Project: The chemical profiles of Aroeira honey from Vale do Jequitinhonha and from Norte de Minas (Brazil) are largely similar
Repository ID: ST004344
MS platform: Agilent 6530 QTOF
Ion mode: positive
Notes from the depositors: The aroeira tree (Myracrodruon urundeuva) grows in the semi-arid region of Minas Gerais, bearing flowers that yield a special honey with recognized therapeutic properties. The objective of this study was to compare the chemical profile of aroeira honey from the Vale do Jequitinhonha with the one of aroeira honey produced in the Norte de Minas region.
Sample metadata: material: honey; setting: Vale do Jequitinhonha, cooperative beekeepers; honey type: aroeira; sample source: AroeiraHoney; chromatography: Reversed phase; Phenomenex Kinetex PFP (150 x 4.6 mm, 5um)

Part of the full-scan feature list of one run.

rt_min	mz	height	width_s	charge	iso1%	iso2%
3.38	158.118	4.2e3	3	-	-	-
3.38	274.094	4.1e3	3	-	-	-
3.38	363.090	3.3e3	4	-	-	-
3.38	380.191	3.3e3	3	1	33	-
3.38	333.117	3.2e3	4	-	-	-
3.38	226.071	2.7e3	3	-	-	-
3.38	180.066	2.7e3	3	-	-	-
3.38	437.130	2.4e3	4	-	-	-
3.38	151.087	2.2e3	2	-	-	-
3.38	276.092	1.9e3	5	-	-	-
3.38	109.944	1.8e3	8	-	-	-
3.38	317.119	1.7e3	4	-	-	-
3.38	130.122	1.7e3	3	-	-	-
3.38	144.066	1.7e3	9	-	-	-
3.38	256.154	1.6e3	4	-	-	-
3.38	192.066	1.6e3	2	-	-	-
3.38	142.049	1.4e3	2	-	-	-
3.38	224.093	1.3e3	2	-	-	-
3.38	491.137	1.3e3	3	-	-	-
3.39	331.100	2.3e3	3	-	-	-
3.39	398.156	1.7e3	3	-	-	-
3.39	437.126	1.4e3	4	-	-	-
3.39	169.009	1.4e3	11	-	-	-
3.39	154.050	1.2e3	3	-	-	-
3.39	361.109	1.2e3	8	-	-	-
3.39	436.190	1.2e3	4	-	-	-
3.39	158.061	1.1e3	3	-	-	-
3.39	109.101	1.1e3	26	-	-	-
3.41	162.077	1.6e3	8	-	-	-
3.41	231.084	1.5e3	5	-	-	-
3.41	149.058	1.4e3	4	-	-	-
3.41	309.124	1.4e3	27	-	-	-
3.41	168.956	1.1e3	9	-	-	-
3.42	102.128	1.7e3	8	-	-	-
3.42	152.072	1.5e3	10	-	-	-
3.42	212.925	1.2e3	13	-	-	-
3.42	175.918	1.2e3	6	-	-	-
3.42	154.975	1.1e3	26	-	-	-
3.43	158.155	1.2e3	4	-	-	-
3.43	381.085	1.1e3	6	-	-	-
3.44	275.114	1.4e3	6	-	-	-
3.44	149.061	1.2e3	4	-	-	-
3.45	162.074	1.2e3	4	-	-	-
3.46	134.060	2.6e3	6	-	-	-
3.46	167.033	1.1e3	4	-	-	-
3.46	353.303	1.1e3	11	-	-	-
3.46	110.009	1.1e3	13	-	-	-
3.47	107.049	1.9e3	8	-	-	-
3.47	275.109	1.3e3	5	-	-	-
3.47	144.981	1.3e3	18	-	-	-
3.47	254.997	1.2e3	3	-	-	-
3.48	116.071	4.8e3	7	-	-	-
3.48	121.030	1.7e3	5	-	-	-
3.48	140.986	1.2e3	10	-	-	-
3.49	100.935	1.4e3	5	-	-	-
3.49	136.060	1.1e3	7	-	-	-
3.49	193.929	1.1e3	8	-	-	-
3.50	138.965	2.5e3	10	-	-	-
3.50	175.920	1.1e3	8	-	-	-
3.51	196.952	1.2e3	21	-	-	-
3.52	297.239	1.3e3	10	-	-	-
3.53	114.066	1.8e3	9	-	-	-
3.53	193.931	1.1e3	6	-	-	-
3.54	254.994	1.2e3	4	-	-	-
3.54	311.140	1.1e3	4	-	-	-
3.55	106.972	1.3e3	15	-	-	-
3.58	100.957	1.3e3	26	-	-	-
3.58	219.020	1.1e3	16	-	-	-
3.59	110.066	1.5e3	5	-	-	-
3.60	383.150	1.2e3	9	-	-	-
3.60	174.991	1.1e3	23	-	-	-
3.60	112.956	1.4e3	13	-	-	-
3.61	193.928	1.4e3	12	-	-	-
3.61	116.931	1.2e3	13	-	-	-
3.62	132.005	1.1e3	7	-	-	-
3.63	109.944	2.2e3	4	-	-	-
3.64	122.097	3.4e3	4	-	-	-
3.64	122.948	1.3e3	13	-	-	-
3.65	245.077	1.1e3	4	-	-	-
3.65	138.963	2.8e3	18	-	-	-
3.65	121.030	2.7e3	20	-	-	-
3.65	234.149	2.2e3	53	-	-	-
3.65	255.268	1.3e3	4	-	-	-
3.66	142.949	1.3e3	6	-	-	-
3.67	297.238	1.8e3	5	-	-	-
3.68	297.241	2.2e3	8	-	-	-
3.68	329.173	2.1e3	20	-	-	-
3.68	315.157	1.6e3	10	-	-	-
3.68	218.932	1.3e3	14	-	-	-
3.70	314.085	3.2e3	9	-	-	-
3.70	134.061	2.0e3	9	-	-	-
3.70	179.073	1.3e3	2	-	-	-
3.71	161.061	2.0e3	10	-	-	-
3.73	137.046	3.0e3	8	-	-	-
3.73	111.044	1.6e3	16	-	-	-
3.73	309.122	1.3e3	18	-	-	-
3.73	122.055	1.2e3	10	-	-	-
3.74	315.160	1.2e3	3	-	-	-
3.75	273.185	1.2e3	21	-	-	-
3.75	338.344	1.1e3	10	-	-	-
3.75	146.080	1.1e3	18	-	-	-
3.76	303.143	1.2e3	13	-	-	-
3.77	353.304	1.2e3	13	-	-	-
3.79	116.071	2.6e3	9	-	-	-
3.80	170.997	1.7e3	9	-	-	-
3.80	311.138	1.1e3	17	-	-	-
3.81	329.085	2.0e3	13	1	27	-
3.81	315.156	1.4e3	10	-	-	-
3.82	414.270	2.0e3	60	-	-	-
3.82	167.034	1.9e3	17	-	-	-
3.83	198.929	1.2e3	4	-	-	-
3.84	393.298	2.4e3	95	-	-	-
3.85	382.148	2.1e3	33	-	-	-
3.85	161.058	1.5e3	5	-	-	-
3.86	116.932	1.3e3	6	-	-	-
3.86	943.992	1.1e3	7	-	-	-
3.87	353.302	1.3e3	33	-	-	-
3.87	237.154	1.2e3	4	-	-	-
3.87	218.931	1.1e3	10	-	-	-
3.88	104.009	1.6e3	7	-	-	-
3.88	107.068	1.3e3	7	-	-	-
3.89	122.964	1.6e3	5	-	-	-
3.89	138.057	1.2e3	3	-	-	-
3.90	250.085	1.3e3	4	-	-	-
3.90	136.061	1.1e3	17	-	-	-
3.91	130.991	1.1e3	10	-	-	-
3.91	135.080	1.1e3	6	-	-	-
3.92	113.035	2.4e3	9	-	-	-
3.92	182.966	1.1e3	6	-	-	-
3.92	275.110	2.4e3	11	1	21	-
3.93	130.050	2.5e3	6	-	-	-
3.93	110.071	1.8e3	21	-	-	-
3.93	166.959	1.7e3	52	-	-	-
3.94	279.156	1.9e3	3	-	-	-
3.94	233.136	1.3e3	8	-	-	-
3.95	109.029	1.1e3	28	-	-	-
3.97	207.031	1.3e3	7	-	-	-
3.97	270.968	1.1e3	4	-	-	-
3.98	137.046	4.0e3	6	-	-	-
3.98	275.114	1.1e3	5	-	-	-
3.99	244.942	1.9e3	28	-	-	-
4.03	115.039	1.3e3	10	-	-	-
4.03	114.949	1.2e3	8	-	-	-
4.03	130.992	1.4e3	2	-	-	-
4.05	138.055	1.1e3	13	-	-	-
4.06	133.927	1.7e3	7	-	-	-
4.06	170.995	1.6e3	9	-	-	-
4.06	193.930	1.4e3	22	-	-	-
4.07	254.996	1.2e3	18	-	-	-
4.08	122.967	2.0e3	34	-	-	-
4.08	338.175	1.1e3	6	-	-	-
4.09	141.960	1.1e3	8	-	-	-
4.10	265.022	1.6e3	22	-	-	-
4.10	100.956	1.1e3	21	-	-	-
4.11	303.144	1.1e3	2	-	-	-
4.14	106.066	4.8e3	5	-	-	-
4.14	167.033	1.4e3	19	-	-	-
4.14	109.944	1.7e3	4	-	-	-
4.14	125.928	1.3e3	4	-	-	-
4.15	391.285	3.1e3	83	-	-	-
4.16	138.964	3.2e3	53	-	-	-
4.17	116.930	1.2e3	11	-	-	-
4.18	276.146	1.5e3	12	-	-	-
4.18	309.123	1.5e3	15	-	-	-
4.19	113.964	2.3e3	15	-	-	-
4.19	113.034	2.1e3	9	-	-	-
4.19	110.009	1.8e3	6	-	-	-
4.19	341.266	1.1e3	3	-	-	-
4.19	301.186	1.5e3	4	-	-	-
4.19	142.946	1.1e3	8	-	-	-
4.20	275.113	1.7e3	7	-	-	-
4.21	156.981	3.1e3	9	-	-	-
4.22	254.957	1.1e3	7	-	-	-
4.22	126.987	1.1e3	4	-	-	-
4.23	216.125	1.1e3	12	-	-	-
4.24	122.097	1.9e3	5	-	-	-
4.24	233.139	1.2e3	4	-	-	-
4.24	106.974	1.1e3	8	-	-	-
4.25	279.159	1.9e3	58	-	-	-
4.26	140.957	2.5e3	42	-	-	-
4.26	126.950	1.1e3	12	-	-	-
4.27	207.033	1.3e3	37	-	-	-
4.28	218.932	1.2e3	15	-	-	-
4.29	329.172	1.6e3	10	-	-	-
4.30	112.956	1.7e3	6	-	-	-
4.30	170.997	1.3e3	28	-	-	-
4.31	309.124	1.2e3	16	-	-	-
4.32	244.941	1.5e3	7	-	-	-
4.32	273.186	1.1e3	19	-	-	-
4.35	419.315	1.2e3	14	-	-	-
4.36	120.954	2.9e3	100	-	-	-
4.36	269.106	1.6e3	10	-	-	-
4.36	102.944	1.3e3	27	-	-	-
4.37	365.103	1.4e3	3	-	-	-
4.37	441.298	1.1e3	73	-	-	-
4.39	159.065	1.2e3	7	-	-	-
4.40	109.944	2.3e3	5	-	-	-
4.40	125.927	1.5e3	3	-	-	-
4.40	338.174	1.1e3	5	-	-	-
4.41	339.127	4.7e3	23	-	-	-
